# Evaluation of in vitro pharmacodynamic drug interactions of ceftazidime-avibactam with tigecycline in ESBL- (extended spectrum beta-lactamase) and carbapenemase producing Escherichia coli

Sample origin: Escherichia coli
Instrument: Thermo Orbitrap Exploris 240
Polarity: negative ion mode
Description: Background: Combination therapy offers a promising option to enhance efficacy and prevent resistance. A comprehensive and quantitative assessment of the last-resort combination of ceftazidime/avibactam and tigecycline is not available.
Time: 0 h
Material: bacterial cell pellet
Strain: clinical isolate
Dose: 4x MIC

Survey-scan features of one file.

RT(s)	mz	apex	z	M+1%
588	156.9910	7.1e5	-	-
588	141.0405	9.4e4	-	-
588	388.0744	9.0e4	-	-
588	74.0248	3.8e5	-	-
588	119.9472	2.2e5	-	-
589	320.0478	1.2e5	-	-
590	244.1668	1.0e5	1	10
590	61.0181	2.0e6	-	-
591	89.0245	3.3e5	-	-
593	89.0245	3.3e5	-	-
593	293.0287	9.7e4	-	-
593	309.0683	9.2e4	1	12
593	145.0620	1.7e6	1	5
593	230.0396	9.3e5	1	6
593	227.0651	4.8e5	1	7
593	132.8680	2.9e5	-	-
593	179.0563	2.8e5	-	-
593	180.9238	9.7e4	-	-
595	61.0183	2.0e6	-	-
595	73.0296	3.8e5	-	-
597	132.8681	2.6e5	-	-
599	156.9911	7.5e5	-	-
599	83.0252	4.0e5	-	-
599	73.0296	3.6e5	-	-
599	134.8651	1.6e5	-	-
599	136.8634	8.5e4	-	-
600	61.0182	2.1e6	-	-
600	132.8680	3.1e5	-	-
601	125.0433	3.5e5	1	6
601	130.9924	1.1e5	-	-
602	61.0181	1.9e6	-	-
602	284.1366	8.1e4	-	-
602	61.0182	1.9e6	-	-
604	61.0182	2.0e6	-	-
604	201.0257	7.0e5	1	13
604	83.0252	3.7e5	-	-
605	242.0856	1.0e5	-	-
605	134.8663	9.7e4	-	-
605	108.0425	5.7e5	-	-
605	250.9818	1.1e5	-	-
605	784.1496	7.9e4	-	-
606	73.0296	3.9e5	-	-
608	61.0183	2.0e6	-	-
608	73.0296	3.9e5	-	-
608	89.0245	3.5e5	-	-
609	245.0601	4.5e5	-	-
609	251.0775	2.0e5	1	10
609	160.0825	2.0e6	-	-
609	77.0286	5.3e5	-	-
609	278.0007	8.2e4	-	-
610	239.0743	9.1e5	-	-
610	190.0457	7.0e5	1	2
610	291.1142	1.9e5	-	-
610	166.0012	1.6e5	-	-
610	154.0624	1.4e5	1	10
610	282.0078	9.6e4	-	-
610	354.0522	7.4e4	-	-
610	61.0181	2.1e6	-	-
610	104.0355	1.1e5	-	-
610	107.0392	8.8e4	-	-
610	272.0488	8.5e4	-	-
611	83.0252	3.0e5	-	-
612	61.0182	2.0e6	-	-
612	142.0204	4.5e5	-	-
613	156.9910	6.7e5	-	-
614	155.0019	2.9e5	1	4
614	232.9249	9.4e4	-	-
615	259.1301	1.8e5	1	14
616	61.0182	1.9e6	-	-
617	235.9739	1.3e5	-	-
617	83.0252	3.3e5	-	-
617	321.0497	2.4e5	1	11
618	156.9910	6.8e5	-	-
618	73.0296	4.0e5	-	-
619	61.0181	2.0e6	-	-
623	237.0618	1.4e5	-	-
624	73.0296	3.5e5	-	-
624	377.0924	1.1e5	-	-
625	136.8634	8.1e4	-	-
626	61.0182	2.0e6	-	-
627	61.0182	1.9e6	-	-
627	155.0019	3.4e5	-	-
630	259.1301	1.9e5	1	12
630	61.0182	1.9e6	-	-
630	256.1305	1.5e5	1	11
631	127.0014	4.5e5	-	-
631	73.0296	4.1e5	-	-
631	131.0352	1.9e5	-	-
633	61.0182	2.0e6	-	-
634	203.0233	1.0e5	-	-
635	127.0015	4.3e5	-	-
635	73.0296	3.7e5	-	-
636	134.8948	1.9e5	-	-
637	61.0182	1.9e6	-	-
637	61.9891	1.5e5	-	-
638	60.0194	8.6e4	-	-
639	61.0182	2.0e6	-	-
639	83.0252	2.9e5	-	-
640	245.1145	7.4e4	1	11
642	127.0014	3.8e5	-	-
643	146.9661	2.2e6	-	-
643	134.8949	2.2e5	-	-
645	89.0245	3.1e5	-	-
645	83.0252	3.1e5	-	-
647	73.0296	4.0e5	-	-
647	142.0204	3.0e5	-	-
648	330.0613	8.2e4	1	18
648	61.0182	2.0e6	-	-
650	61.0181	1.9e6	-	-
650	131.0351	3.5e5	-	-
652	61.0182	1.9e6	-	-
652	276.0233	3.4e5	-	-
652	278.0187	1.5e5	-	-
653	127.0014	3.3e5	-	-
653	89.0245	2.9e5	-	-
655	155.0019	4.0e5	-	-
656	131.0352	3.5e5	-	-
657	410.5643	1.6e5	2	27
657	156.9911	6.1e5	-	-
659	288.1203	3.0e5	1	12
659	245.1145	1.2e5	1	14
660	73.0295	4.0e5	-	-
662	249.0552	5.9e5	1	9
662	127.0014	3.1e5	-	-
662	271.0372	8.9e4	-	-
665	127.0014	3.1e5	-	-
665	217.0032	6.5e5	-	-
667	146.9661	2.3e6	-	-
669	194.9060	5.5e5	-	-
669	127.0014	2.9e5	-	-
669	156.9910	5.5e5	-	-
670	73.0296	4.0e5	-	-
671	61.0182	1.8e6	-	-
672	156.9910	5.5e5	-	-
672	208.9348	1.4e5	-	-
673	235.9538	7.7e4	-	-
674	73.0296	4.5e5	-	-
674	350.0408	7.8e4	-	-
674	410.0622	1.1e5	1	15
675	344.0328	3.1e5	1	11
675	635.1421	2.4e5	1	23
675	179.0383	1.5e5	-	-
675	697.1032	9.5e4	1	29
676	328.0587	1.1e6	1	10
676	653.1393	7.6e5	1	25
676	406.0024	5.8e5	1	13
676	155.0019	4.8e5	-	-
676	307.0746	3.9e5	-	-
676	272.0890	3.9e5	1	10
676	613.1601	2.5e5	1	30
676	675.1213	2.1e5	1	22
676	288.0663	1.5e5	-	-
676	347.0531	1.4e5	-	-
676	325.9912	1.1e5	-	-
676	76.5199	1.1e5	-	-
676	657.1242	9.2e4	1	27
676	691.0949	8.4e4	-	-
677	61.0181	2.2e6	-	-
677	245.1144	2.1e6	1	10
677	187.0250	2.7e5	-	-
677	332.1466	1.8e5	1	16
677	133.0144	1.7e5	-	-
677	693.1185	1.4e5	1	19
678	428.0594	3.9e5	1	15
678	444.0333	1.1e5	-	-
678	94.9807	7.6e4	-	-
678	256.1305	7.6e4	-	-
679	167.8777	6.5e5	-	-
679	309.1094	1.9e5	1	21
679	664.1175	9.1e4	-	-
680	167.8777	8.8e5	-	-
680	169.8774	8.0e5	-	-
680	158.9120	3.4e5	-	-
680	160.9116	3.1e5	-	-
680	171.8745	2.6e5	-	-
680	169.8749	2.4e5	-	-
680	123.9022	1.6e5	-	-
680	272.8834	1.4e5	-	-
680	110.9854	9.4e4	-	-
681	208.9348	1.4e5	-	-
682	156.9910	5.4e5	-	-
682	116.9287	4.7e5	-	-
682	236.9530	3.3e5	-	-
682	250.9817	8.4e4	-	-
682	278.0007	7.3e4	-	-
682	61.0182	2.2e6	-	-
682	146.9661	1.1e6	-	-
682	245.0600	1.1e5	-	-
684	61.0181	2.1e6	-	-
685	231.0236	2.6e5	-	-
685	73.5676	8.6e4	-	-
685	744.1047	1.5e5	1	27
685	176.8435	1.1e5	-	-
685	236.0403	7.5e4	-	-
686	132.9003	8.1e4	-	-
687	61.0181	2.1e6	-	-
687	128.0354	4.7e5	-	-
687	73.0296	4.6e5	-	-
687	662.6030	1.8e5	1	13
687	73.5676	1.7e5	-	-
687	194.9970	1.1e5	-	-
687	178.8432	8.5e4	-	-
687	540.0538	1.9e6	1	16
688	61.0182	2.1e6	-	-
688	133.0144	3.0e5	1	9
688	133.9919	8.6e4	-	-
689	133.0522	6.2e5	-	-
689	809.1546	2.9e5	1	28
689	306.0404	1.4e5	-	-
689	831.1370	1.4e5	1	35
689	387.2254	1.3e5	-	-
689	406.0023	1.1e5	-	-
689	205.0355	9.8e4	-	-
689	309.0400	7.7e4	-	-
689	130.0875	7.7e4	-	-
689	158.9393	3.7e5	-	-
689	201.9815	2.8e5	-	-
689	165.9603	2.2e5	-	-
689	100.9337	1.6e5	-	-
689	735.1096	8.3e4	2	63
689	205.9948	8.2e4	-	-
689	414.5473	8.2e4	-	-
690	403.5563	2.1e6	2	25
690	78.9591	1.6e5	-	-
690	237.0617	8.3e4	-	-
691	106.0696	4.7e5	-	-
691	808.1180	1.5e5	1	24
691	152.0598	1.4e5	-	-
691	128.0355	1.7e6	1	7
691	315.0812	1.5e6	1	11
691	102.0561	1.1e6	1	6
691	320.0979	8.4e5	1	6
691	150.0594	7.7e5	-	-
691	168.0280	5.8e5	-	-
691	353.0372	2.6e5	-	-
691	228.0491	2.0e5	-	-
691	173.0447	1.8e5	-	-
691	181.9765	9.2e4	-	-
691	244.0141	8.2e4	-	-
691	169.9737	7.9e4	-	-
692	183.9709	1.9e6	1	4
692	245.9712	1.6e6	1	6
692	337.0633	4.7e5	1	8
692	187.9843	4.3e5	-	-
692	250.9880	4.3e5	-	-
692	331.0552	4.1e5	1	16
692	191.0199	4.0e5	1	8
692	342.0801	2.6e5	-	-
692	336.0720	2.3e5	-	-
692	184.9710	2.1e5	-	-
692	227.9607	1.9e5	-	-
692	246.9713	1.6e5	1	20
692	325.1148	1.4e5	-	-
692	358.0542	1.3e5	-	-
692	243.9768	1.0e5	-	-
692	375.0193	1.0e5	-	-
692	245.1144	1.8e5	-	-
692	146.0228	1.8e5	-	-
692	359.0453	1.5e5	-	-
692	218.0671	1.2e5	-	-
692	364.0623	8.5e4	-	-
693	73.0296	4.2e5	-	-
693	98.0248	3.3e5	-	-
693	91.0554	1.3e5	-	-
693	101.0245	1.0e5	-	-
694	163.0403	3.9e5	1	12
694	102.0383	9.0e4	-	-
694	321.0529	8.9e4	-	-
694	305.0790	4.0e5	-	-
694	165.0195	3.7e5	-	-
694	117.0195	1.9e5	-	-
694	231.0236	1.6e5	-	-
694	181.0508	1.2e5	-	-
694	218.9424	1.1e5	-	-
694	310.0958	1.1e5	-	-
694	327.0610	9.1e4	-	-
696	61.0181	2.2e6	-	-
696	180.9910	1.1e5	-	-
696	311.0016	7.8e4	-	-
696	132.0304	9.3e5	1	5
696	91.0505	3.1e5	-	-
696	135.0405	3.1e5	-	-
696	235.9691	2.0e5	-	-
696	304.9792	9.1e4	1	18
696	138.0480	8.7e4	-	-
696	145.9827	8.4e4	-	-
697	194.9060	2.1e6	-	-
697	136.8918	6.0e5	-	-
697	295.0767	5.9e5	-	-
697	236.9530	4.7e5	1	3
697	311.0508	1.2e5	-	-
697	291.0633	9.9e4	-	-
697	218.0469	9.4e4	-	-
697	111.0201	9.2e4	-	-
697	132.9004	9.2e4	-	-
697	127.9721	7.8e4	-	-
697	317.0587	7.6e4	-	-
697	356.1720	7.4e4	-	-
697	237.9531	7.3e4	-	-
697	134.8948	1.8e6	-	-
697	135.8950	2.3e5	1	7
699	195.9060	2.9e5	-	-
699	240.0288	9.6e4	-	-
699	221.0214	5.4e5	-	-
699	103.0038	7.4e4	-	-
701	251.9847	1.4e5	-	-
701	192.9116	9.7e4	-	-
702	61.0182	2.0e6	-	-
702	146.9661	6.6e5	-	-
703	73.0296	4.4e5	-	-
704	179.0383	1.4e5	-	-
704	231.0988	8.6e5	1	9
704	345.0110	1.0e5	1	15
705	239.0675	1.1e5	1	12
705	235.9538	9.8e4	-	-
706	156.9910	5.1e5	-	-
706	83.0252	3.5e5	-	-
706	279.0600	7.6e4	-	-
706	117.0195	2.1e5	-	-
707	210.9318	7.7e4	-	-
708	156.9911	4.9e5	-	-
708	117.0195	4.1e5	-	-
708	250.9817	9.0e4	-	-
709	188.0567	1.6e5	1	9
709	61.0182	1.8e6	-	-
710	117.0195	1.0e6	-	-
710	136.0439	7.0e5	-	-
710	172.9581	1.9e5	-	-
711	196.9945	7.7e4	-	-
712	160.0617	1.4e5	-	-
712	119.9471	8.7e4	-	-
713	174.0410	9.9e4	-	-
714	65.0146	2.7e5	-	-
714	146.9661	1.9e6	-	-
715	92.0476	8.2e4	-	-
716	221.0045	1.3e5	-	-
716	145.0508	9.5e4	-	-
716	236.9784	8.1e4	-	-
716	99.0089	8.7e5	-	-
718	199.0226	1.7e5	-	-
719	201.9971	1.4e6	1	5
719	199.0101	9.6e4	-	-
719	85.9997	8.4e4	-	-
719	61.0181	2.0e6	-	-
719	99.0089	1.7e6	1	4
719	279.0099	2.3e5	1	8
719	294.9839	1.1e5	-	-
719	413.0109	9.3e4	-	-
720	257.0281	1.2e6	1	12
720	273.0020	2.8e5	1	12
720	300.9920	2.1e5	-	-
720	397.0370	1.3e5	-	-
720	217.9448	1.0e5	-	-
720	456.9745	8.0e4	-	-
721	216.9447	7.7e5	-	-
721	171.0066	2.0e5	-	-
721	316.9660	1.9e5	-	-
721	174.9781	8.4e4	-	-
722	146.9661	1.5e6	-	-
724	83.0252	2.9e5	-	-
724	229.0120	2.2e5	-	-
724	401.0163	1.8e5	-	-
726	101.0245	5.7e5	1	4
726	145.0144	1.5e6	1	4
726	347.0404	2.4e5	1	14
727	155.0019	5.3e5	-	-
727	628.0562	4.3e5	1	20
727	302.5338	3.5e5	2	23
727	83.0252	3.5e5	-	-
727	158.9393	2.4e5	-	-
727	208.9348	2.3e5	-	-
727	644.0300	1.5e5	1	17
727	160.0825	1.4e5	-	-
727	278.0007	1.0e5	-	-
727	168.9910	8.7e4	-	-
727	67.3423	7.4e4	-	-
727	235.9538	1.2e5	-	-
727	210.9318	9.1e4	-	-
727	286.9122	7.9e4	-	-
728	250.9817	1.2e5	-	-
728	313.9312	1.2e5	-	-
729	156.9911	4.5e5	-	-
729	146.9661	1.4e6	-	-
730	131.0352	1.8e5	1	7
733	146.9661	1.7e6	-	-
733	306.0499	6.8e5	1	9
733	243.0988	4.3e5	1	12
733	89.0245	3.0e5	-	-
734	60.0173	2.3e6	-	-
735	146.9661	1.7e6	-	-
735	61.9891	1.3e5	-	-
736	233.0781	1.4e5	1	10
737	247.0937	2.7e5	1	10
737	119.9471	8.9e4	-	-
738	116.9287	5.2e5	-	-
738	172.9581	2.1e5	-	-
738	116.9726	7.5e4	-	-
738	196.9945	8.9e4	-	-
739	61.0181	2.0e6	-	-
741	61.0182	1.9e6	-	-
